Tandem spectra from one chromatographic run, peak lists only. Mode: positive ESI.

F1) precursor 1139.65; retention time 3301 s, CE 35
| m/z | rel. int. |
|---|---|
| 914.43 | 2 |
| 1010.57 | 6 |
| 1053.62 | 3 |
| 1080.99 | 7 |
| 1081.61 | 100 |
| 1082.65 | 2 |
| 1111.73 | 2 |
| 1121.58 | 41 |
| 1122.58 | 1 |

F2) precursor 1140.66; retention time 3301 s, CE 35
| m/z | rel. int. |
|---|---|
| 915.62 | 1 |
| 1010.51 | 2 |
| 1011.54 | 4 |
| 1053.73 | 1 |
| 1054.60 | 3 |
| 1081.62 | 41 |
| 1082.63 | 100 |
| 1083.61 | 2 |
| 1112.65 | 3 |
| 1121.77 | 15 |
| 1122.67 | 39 |

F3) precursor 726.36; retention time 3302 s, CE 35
| m/z | rel. int. |
|---|---|
| 525.37 | 16 |
| 588.02 | 13 |
| 595.83 | 20 |
| 609.19 | 9 |
| 613.71 | 33 |
| 628.67 | 31 |
| 635.67 | 8 |
| 651.99 | 59 |
| 686.58 | 9 |
| 708.58 | 100 |

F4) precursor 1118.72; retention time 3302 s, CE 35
| m/z | rel. int. |
|---|---|
| 648.56 | 11 |
| 908.43 | 34 |
| 1029.66 | 30 |
| 1075.50 | 100 |

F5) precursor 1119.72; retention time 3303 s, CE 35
| m/z | rel. int. |
|---|---|
| 502.49 | 98 |
| 1023.67 | 100 |
| 1060.80 | 88 |

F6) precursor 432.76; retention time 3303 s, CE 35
| m/z | rel. int. |
|---|---|
| 134.25 | 28 |
| 203.56 | 22 |
| 213.27 | 23 |
| 220.14 | 100 |
| 245.17 | 31 |
| 256.29 | 25 |
| 326.03 | 90 |
| 327.20 | 12 |
| 345.31 | 13 |
| 388.12 | 26 |
| 405.09 | 84 |
| 410.31 | 25 |
| 414.17 | 86 |
| 415.70 | 46 |
| 423.30 | 57 |
| 424.94 | 99 |

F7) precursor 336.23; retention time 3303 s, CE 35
| m/z | rel. int. |
|---|---|
| 122.23 | 22 |
| 161.19 | 18 |
| 198.04 | 37 |
| 199.98 | 33 |
| 203.33 | 19 |
| 204.34 | 37 |
| 206.97 | 22 |
| 235.42 | 48 |
| 252.53 | 30 |
| 276.02 | 28 |
| 276.65 | 59 |
| 280.38 | 51 |
| 291.08 | 22 |
| 304.03 | 100 |
| 306.42 | 40 |
| 308.42 | 69 |
| 319.36 | 52 |
| 322.24 | 34 |

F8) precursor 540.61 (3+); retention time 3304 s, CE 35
| m/z | rel. int. |
|---|---|
| 197.26 | 7 |
| 245.61 | 9 |
| 275.08 | 8 |
| 315.20 | 5 |
| 428.57 | 7 |
| 436.93 | 14 |
| 462.43 | 6 |
| 464.19 | 5 |
| 482.40 | 8 |
| 496.64 | 19 |
| 512.58 | 5 |
| 518.91 | 6 |
| 519.92 | 7 |
| 521.04 | 6 |
| 531.19 | 16 |
| 682.20 | 7 |
| 736.37 | 100 |
| 1050.70 | 7 |

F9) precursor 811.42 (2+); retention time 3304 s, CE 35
| m/z | rel. int. |
|---|---|
| 665.75 | 3 |
| 666.52 | 9 |
| 680.23 | 42 |
| 680.87 | 7 |
| 681.50 | 3 |
| 722.85 | 10 |
| 736.90 | 100 |
| 737.99 | 5 |
| 788.28 | 17 |
| 788.98 | 8 |
| 793.71 | 9 |
| 801.75 | 4 |
| 995.44 | 4 |
| 1065.88 | 5 |
| 1164.52 | 5 |
| 1165.50 | 15 |
| 1166.52 | 5 |
| 1222.52 | 7 |

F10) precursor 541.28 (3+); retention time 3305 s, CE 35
| m/z | rel. int. |
|---|---|
| 453.68 | 1 |
| 456.28 | 1 |
| 474.73 | 1 |
| 482.20 | 1 |
| 491.45 | 10 |
| 498.06 | 4 |
| 509.78 | 8 |
| 525.72 | 7 |
| 529.45 | 1 |
| 583.19 | 2 |
| 680.21 | 4 |
| 736.76 | 100 |

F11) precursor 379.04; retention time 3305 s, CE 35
| m/z | rel. int. |
|---|---|
| 309.94 | 29 |
| 310.92 | 100 |

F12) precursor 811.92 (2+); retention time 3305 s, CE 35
| m/z | rel. int. |
|---|---|
| 666.45 | 10 |
| 667.07 | 6 |
| 680.25 | 45 |
| 681.07 | 20 |
| 722.81 | 15 |
| 723.54 | 6 |
| 736.79 | 100 |
| 737.49 | 44 |
| 788.40 | 20 |
| 789.08 | 9 |
| 793.31 | 5 |
| 794.07 | 9 |
| 802.21 | 8 |
| 1066.51 | 8 |
| 1164.52 | 9 |
| 1165.60 | 18 |
| 1166.60 | 6 |
| 1222.58 | 8 |

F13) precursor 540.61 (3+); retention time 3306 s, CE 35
| m/z | rel. int. |
|---|---|
| 299.43 | 17 |
| 308.26 | 3 |
| 340.24 | 13 |
| 397.52 | 5 |
| 454.83 | 5 |
| 482.90 | 15 |
| 491.32 | 22 |
| 492.08 | 11 |
| 512.26 | 3 |
| 512.92 | 4 |
| 523.28 | 9 |
| 736.88 | 100 |

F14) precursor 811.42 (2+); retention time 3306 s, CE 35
| m/z | rel. int. |
|---|---|
| 666.23 | 15 |
| 679.83 | 15 |
| 680.49 | 52 |
| 722.73 | 15 |
| 723.54 | 4 |
| 736.70 | 100 |
| 737.53 | 30 |
| 788.21 | 19 |
| 789.03 | 7 |
| 793.62 | 10 |
| 801.77 | 5 |
| 995.39 | 5 |
| 1065.44 | 4 |
| 1066.52 | 8 |
| 1164.48 | 10 |
| 1165.52 | 16 |
| 1222.51 | 7 |
| 1223.57 | 4 |

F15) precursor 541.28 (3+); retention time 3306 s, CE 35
| m/z | rel. int. |
|---|---|
| 482.18 | 1 |
| 491.44 | 11 |
| 497.97 | 4 |
| 509.72 | 8 |
| 525.93 | 7 |
| 582.72 | 1 |
| 583.35 | 1 |
| 626.32 | 2 |
| 680.14 | 5 |
| 736.12 | 2 |
| 736.73 | 100 |
| 737.47 | 4 |

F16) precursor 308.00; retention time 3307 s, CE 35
| m/z | rel. int. |
|---|---|
| 174.98 | 9 |
| 180.13 | 4 |
| 202.07 | 27 |
| 208.10 | 7 |
| 209.08 | 8 |
| 216.01 | 2 |
| 222.98 | 3 |
| 238.05 | 1 |
| 240.00 | 1 |
| 244.05 | 84 |
| 245.05 | 13 |
| 265.87 | 50 |
| 280.00 | 100 |

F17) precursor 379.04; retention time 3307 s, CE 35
| m/z | rel. int. |
|---|---|
| 310.00 | 35 |
| 311.00 | 100 |

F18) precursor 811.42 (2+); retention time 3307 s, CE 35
| m/z | rel. int. |
|---|---|
| 666.27 | 11 |
| 679.86 | 10 |
| 680.55 | 56 |
| 722.80 | 13 |
| 723.60 | 5 |
| 727.90 | 6 |
| 736.71 | 100 |
| 737.55 | 34 |
| 788.48 | 15 |
| 793.32 | 6 |
| 794.09 | 10 |
| 995.47 | 5 |
| 1065.46 | 5 |
| 1066.50 | 7 |
| 1164.49 | 8 |
| 1165.56 | 16 |
| 1166.53 | 5 |
| 1222.67 | 7 |

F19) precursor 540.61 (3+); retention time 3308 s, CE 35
| m/z | rel. int. |
|---|---|
| 482.08 | 2 |
| 484.13 | 3 |
| 491.30 | 13 |
| 491.91 | 4 |
| 497.22 | 5 |
| 509.77 | 4 |
| 666.44 | 3 |
| 679.89 | 16 |
| 728.32 | 4 |
| 736.28 | 100 |
| 736.97 | 33 |
| 812.52 | 4 |
| 964.64 | 2 |
| 994.41 | 4 |
| 1032.75 | 3 |
| 1067.35 | 3 |
| 1136.65 | 2 |
| 1222.14 | 8 |

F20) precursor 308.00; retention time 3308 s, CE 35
| m/z | rel. int. |
|---|---|
| 106.00 | 1 |
| 175.05 | 8 |
| 180.03 | 3 |
| 202.08 | 28 |
| 208.08 | 8 |
| 209.16 | 9 |
| 216.14 | 1 |
| 223.04 | 3 |
| 238.00 | 2 |
| 244.05 | 83 |
| 245.13 | 11 |
| 266.00 | 54 |
| 280.09 | 100 |

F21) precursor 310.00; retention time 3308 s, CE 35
| m/z | rel. int. |
|---|---|
| 174.96 | 2 |
| 176.92 | 5 |
| 180.07 | 2 |
| 202.05 | 9 |
| 203.98 | 18 |
| 208.05 | 3 |
| 209.07 | 6 |
| 210.08 | 3 |
| 211.21 | 2 |
| 218.07 | 1 |
| 224.96 | 2 |
| 240.01 | 2 |
| 244.07 | 25 |
| 245.15 | 8 |
| 246.10 | 54 |
| 247.18 | 8 |
| 267.90 | 55 |
| 281.92 | 100 |

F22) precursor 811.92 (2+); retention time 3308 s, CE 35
| m/z | rel. int. |
|---|---|
| 666.28 | 11 |
| 667.10 | 5 |
| 680.42 | 53 |
| 681.40 | 4 |
| 722.84 | 9 |
| 723.70 | 5 |
| 728.17 | 3 |
| 736.96 | 100 |
| 737.94 | 9 |
| 788.35 | 14 |
| 789.04 | 9 |
| 793.70 | 9 |
| 802.15 | 6 |
| 1066.50 | 6 |
| 1164.53 | 5 |
| 1165.56 | 15 |
| 1166.57 | 6 |
| 1222.60 | 6 |

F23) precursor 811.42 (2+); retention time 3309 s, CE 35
| m/z | rel. int. |
|---|---|
| 666.15 | 12 |
| 680.11 | 48 |
| 681.00 | 10 |
| 722.70 | 11 |
| 727.75 | 5 |
| 736.62 | 100 |
| 737.49 | 18 |
| 788.20 | 16 |
| 789.06 | 4 |
| 793.20 | 7 |
| 794.03 | 4 |
| 801.78 | 6 |
| 1065.49 | 6 |
| 1066.49 | 5 |
| 1164.51 | 16 |
| 1165.53 | 13 |
| 1221.55 | 5 |
| 1222.56 | 5 |

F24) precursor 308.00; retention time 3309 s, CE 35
| m/z | rel. int. |
|---|---|
| 106.11 | 1 |
| 175.03 | 9 |
| 180.01 | 3 |
| 201.97 | 31 |
| 208.09 | 7 |
| 209.11 | 8 |
| 216.02 | 3 |
| 223.07 | 2 |
| 238.00 | 3 |
| 244.08 | 88 |
| 245.14 | 13 |
| 265.94 | 58 |
| 279.95 | 100 |

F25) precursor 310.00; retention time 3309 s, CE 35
| m/z | rel. int. |
|---|---|
| 175.08 | 2 |
| 177.00 | 5 |
| 180.11 | 3 |
| 202.00 | 9 |
| 204.09 | 20 |
| 208.05 | 5 |
| 209.07 | 6 |
| 210.16 | 3 |
| 211.14 | 3 |
| 218.05 | 2 |
| 225.02 | 2 |
| 240.04 | 2 |
| 244.06 | 28 |
| 245.21 | 9 |
| 246.04 | 53 |
| 247.05 | 8 |
| 267.87 | 58 |
| 282.04 | 100 |

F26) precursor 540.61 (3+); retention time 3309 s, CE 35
| m/z | rel. int. |
|---|---|
| 263.85 | 16 |
| 283.54 | 22 |
| 338.95 | 27 |
| 397.08 | 38 |
| 416.31 | 100 |
| 426.87 | 10 |
| 462.00 | 95 |
| 469.24 | 32 |
| 495.10 | 39 |
| 512.06 | 10 |
| 527.48 | 56 |
| 583.47 | 31 |
| 679.85 | 22 |
| 726.78 | 31 |
| 737.00 | 29 |

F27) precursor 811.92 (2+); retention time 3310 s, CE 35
| m/z | rel. int. |
|---|---|
| 666.24 | 13 |
| 667.10 | 6 |
| 680.27 | 45 |
| 680.92 | 15 |
| 722.85 | 14 |
| 723.61 | 5 |
| 736.78 | 100 |
| 737.52 | 41 |
| 788.32 | 19 |
| 789.05 | 12 |
| 793.72 | 9 |
| 802.60 | 5 |
| 1065.55 | 4 |
| 1066.46 | 7 |
| 1164.61 | 9 |
| 1165.60 | 18 |
| 1166.54 | 7 |
| 1222.62 | 8 |

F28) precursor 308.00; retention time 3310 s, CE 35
| m/z | rel. int. |
|---|---|
| 106.10 | 2 |
| 175.13 | 6 |
| 179.96 | 3 |
| 202.04 | 30 |
| 208.09 | 7 |
| 209.08 | 8 |
| 216.09 | 3 |
| 223.00 | 2 |
| 238.06 | 2 |
| 244.03 | 80 |
| 245.15 | 12 |
| 265.89 | 48 |
| 280.02 | 100 |

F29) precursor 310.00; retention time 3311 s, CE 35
| m/z | rel. int. |
|---|---|
| 175.03 | 3 |
| 177.08 | 5 |
| 180.13 | 2 |
| 182.14 | 2 |
| 202.04 | 9 |
| 204.04 | 15 |
| 208.02 | 5 |
| 209.07 | 5 |
| 210.14 | 3 |
| 211.18 | 2 |
| 225.04 | 2 |
| 240.06 | 3 |
| 244.05 | 25 |
| 245.19 | 9 |
| 246.08 | 50 |
| 247.11 | 8 |
| 267.92 | 52 |
| 281.92 | 100 |

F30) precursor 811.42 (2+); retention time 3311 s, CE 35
| m/z | rel. int. |
|---|---|
| 666.27 | 13 |
| 680.20 | 49 |
| 681.10 | 9 |
| 722.62 | 10 |
| 723.26 | 9 |
| 728.11 | 7 |
| 736.69 | 100 |
| 737.49 | 29 |
| 788.60 | 19 |
| 793.35 | 5 |
| 793.96 | 6 |
| 801.80 | 4 |
| 1065.48 | 6 |
| 1066.47 | 6 |
| 1164.58 | 11 |
| 1165.59 | 17 |
| 1166.53 | 6 |
| 1222.59 | 6 |

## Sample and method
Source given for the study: Brassica oleracea var. capitata
Mass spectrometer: LTQ-FT (Thermo Fisher Scientific)
Sample: treatment: 6t compost; cultivar: YR Seisyun; organism: Brassica oleracea var. capitata; tissue: leaf
Data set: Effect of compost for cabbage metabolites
